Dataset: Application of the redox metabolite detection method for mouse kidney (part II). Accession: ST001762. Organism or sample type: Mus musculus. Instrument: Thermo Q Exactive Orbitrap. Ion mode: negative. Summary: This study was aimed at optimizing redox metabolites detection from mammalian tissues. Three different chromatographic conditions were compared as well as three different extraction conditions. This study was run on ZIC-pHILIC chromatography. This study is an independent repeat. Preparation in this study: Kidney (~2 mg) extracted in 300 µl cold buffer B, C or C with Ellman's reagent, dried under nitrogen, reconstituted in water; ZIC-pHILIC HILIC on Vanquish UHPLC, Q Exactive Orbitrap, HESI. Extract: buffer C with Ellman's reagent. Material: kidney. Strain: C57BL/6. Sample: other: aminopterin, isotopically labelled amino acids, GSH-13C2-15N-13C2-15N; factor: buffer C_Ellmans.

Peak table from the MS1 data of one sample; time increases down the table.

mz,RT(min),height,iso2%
117.929,18.35,5.8e5,-
254.919,18.35,3.7e5,-
143.108,18.38,8.7e5,-
114.934,18.40,2.5e5,-
100.986,18.43,8.4e5,-
109.041,18.43,7.4e4,-
96.977,18.45,1.4e5,-
84.009,18.55,6.4e5,-
276.901,18.55,1.1e5,-
354.879,18.57,1.8e5,-
143.108,18.58,9.0e5,-
169.087,18.58,7.3e4,-
91.022,18.60,6.5e5,-
154.960,18.68,1.6e5,-
106.041,18.72,1.4e5,-
109.041,18.72,1.1e5,-
336.868,18.72,9.2e4,-
94.993,18.75,8.2e5,-
84.009,18.75,6.1e5,-
294.912,18.80,1.3e5,-
180.958,18.82,1.6e5,-
90.971,18.85,4.7e5,-
172.970,18.85,4.5e5,-
143.108,18.87,8.9e5,-
91.022,18.87,6.6e5,-
376.861,18.97,1.5e5,-
106.041,18.97,8.5e4,-
138.910,18.97,7.8e4,-
154.947,18.97,7.0e4,-
122.968,19.00,8.5e5,-
143.108,19.00,8.1e5,-
194.952,19.00,2.1e5,-
262.907,19.05,2.1e5,-
94.993,19.07,8.4e5,-
162.960,19.07,2.7e5,-
234.945,19.09,1.2e5,-
246.930,19.10,1.4e5,-
244.906,19.12,1.2e5,-
482.825,19.12,7.2e4,-
143.108,19.15,8.3e5,-
140.978,19.15,7.6e5,-
144.975,19.15,5.0e5,-
328.879,19.15,2.3e5,-
310.878,19.15,1.3e5,-
434.843,19.17,1.1e5,-
291.895,19.20,2.1e5,-
129.092,19.20,2.1e5,-
146.966,19.20,1.4e5,-
500.815,19.20,1.0e5,-
388.865,19.20,1.0e5,-
300.917,19.20,9.6e4,-
382.866,19.20,9.6e4,-
350.870,19.20,8.9e4,-
441.846,19.20,7.4e4,-
258.909,19.20,7.4e4,-
394.851,19.22,1.4e5,-
344.877,19.22,2.1e5,-
306.922,19.22,1.3e5,-
416.842,19.22,1.3e5,-
318.888,19.22,9.0e4,-
424.853,19.22,8.2e4,-
338.885,19.24,7.8e4,-
417.855,19.25,1.9e5,-
372.894,19.25,1.5e5,-
352.894,19.25,8.5e4,-
350.892,19.25,7.6e4,-
530.816,19.25,7.3e4,-
364.874,19.27,1.9e5,-
397.860,19.27,1.7e5,-
450.842,19.27,1.6e5,-
333.898,19.27,1.3e5,-
303.902,19.27,1.3e5,-
478.858,19.29,1.2e5,-
523.819,19.30,1.1e5,-
548.815,19.30,9.4e4,-
336.888,19.30,8.8e4,-
408.856,19.30,8.6e4,-
601.800,19.30,7.6e4,-
389.871,19.30,7.5e4,-
122.025,19.30,7.4e4,-
472.851,19.30,7.2e4,-
503.823,19.32,7.1e4,-
311.891,19.32,2.0e5,-
386.881,19.32,1.4e5,-
355.873,19.32,8.9e4,-
894.702,19.32,8.6e4,-
102.990,19.32,8.2e4,-
155.108,19.32,7.8e4,-
629.787,19.32,7.8e4,-
438.865,19.32,7.7e4,-
384.876,19.32,7.2e4,-
470.838,19.32,7.1e4,-
538.820,19.35,1.1e5,-
662.772,19.35,1.0e5,-
715.755,19.35,9.4e4,-
409.867,19.35,8.2e4,-
735.753,19.35,7.5e4,-
227.071,19.35,7.2e4,-
94.993,19.37,8.1e5,-
419.867,19.37,1.3e5,-
654.786,19.37,1.0e5,-
739.262,19.37,9.9e4,-
644.787,19.37,9.6e4,-
682.772,19.37,8.9e4,-
366.885,19.37,8.9e4,-
135.045,19.37,8.3e4,-
356.885,19.37,8.3e4,-
611.801,19.37,8.1e4,-
526.828,19.40,1.7e5,-
576.803,19.40,1.3e5,-
788.737,19.40,1.1e5,-
580.813,19.40,8.5e4,-
100.989,19.40,8.4e4,-
515.831,19.40,8.4e4,-
295.405,19.40,8.0e4,-
99.009,19.42,1.1e5,-
439.863,19.42,8.9e4,-
686.280,19.45,1.4e5,-
898.209,19.45,9.0e4,-
121.029,19.47,5.7e5,-
579.811,19.47,5.6e5,-
878.214,19.47,1.3e5,-
845.229,19.47,1.3e5,-
633.797,19.47,1.3e5,-
143.071,19.47,1.2e5,-
558.818,19.47,1.1e5,-
80.012,19.47,7.4e4,-
82.975,19.47,7.3e4,-
931.696,19.50,1.3e5,-
792.245,19.50,1.2e5,-
262.153,19.50,9.1e4,-
873.713,19.50,8.3e4,-
142.982,19.50,8.1e4,-
296.908,19.50,7.9e4,-
412.886,19.50,7.7e4,-
559.815,19.52,7.4e5,-
772.249,19.52,1.7e5,-
613.300,19.52,1.7e5,-
825.230,19.52,1.4e5,-
100.982,19.52,1.3e5,-
410.960,19.52,1.1e5,-
109.041,19.52,9.6e4,-
191.020,19.52,8.6e4,-
110.025,19.52,8.5e4,-
591.803,19.52,8.3e4,-
239.060,19.52,8.3e4,-
137.036,19.52,8.3e4,-
134.973,19.52,7.6e4,-
666.282,19.54,1.7e5,-
91.022,19.55,8.1e5,-
632.795,19.55,7.7e5,-
897.708,19.55,5.0e5,-
802.740,19.55,2.8e5,-
970.687,19.55,1.9e5,-
580.313,19.55,1.1e5,-
686.780,19.55,9.9e4,-
767.751,19.55,7.4e4,-
895.373,19.57,2.6e5,-
683.443,19.57,1.9e5,-
348.888,19.57,1.5e5,-
719.767,19.57,1.4e5,-
141.982,19.57,1.2e5,-
633.296,19.57,1.2e5,-
402.872,19.57,1.1e5,-
556.807,19.57,1.1e5,-
185.155,19.57,8.7e4,-
877.712,19.60,4.4e5,-
979.347,19.60,1.7e5,-
560.317,19.60,1.6e5,-
171.960,19.60,9.5e4,-
98.025,19.60,9.1e4,-
983.676,19.62,3.5e5,-
229.935,19.62,2.8e5,-
732.095,19.62,2.1e5,-
129.056,19.62,1.7e5,-
484.850,19.62,1.5e5,-
272.921,19.62,1.5e5,-
124.972,19.62,1.4e5,-
122.972,19.62,1.2e5,-
523.819,19.62,9.5e4,-
929.694,19.62,8.2e4,-
416.842,19.62,8.1e4,-
685.778,19.65,7.3e5,-
873.383,19.65,2.2e5,-
789.408,19.65,2.2e5,-
246.942,19.65,2.1e5,-
966.016,19.65,2.0e5,-
825.231,19.65,1.4e5,-
452.852,19.65,1.0e5,-
113.061,19.65,8.2e4,-
453.850,19.67,1.8e5,-
791.743,19.67,5.5e5,-
189.943,19.67,3.2e5,-
754.087,19.67,1.7e5,-
894.704,19.67,1.4e5,-
122.963,19.67,1.3e5,-
772.749,19.67,1.2e5,-
560.818,19.67,1.0e5,-
185.971,19.67,9.2e4,-
262.153,19.67,8.8e4,-
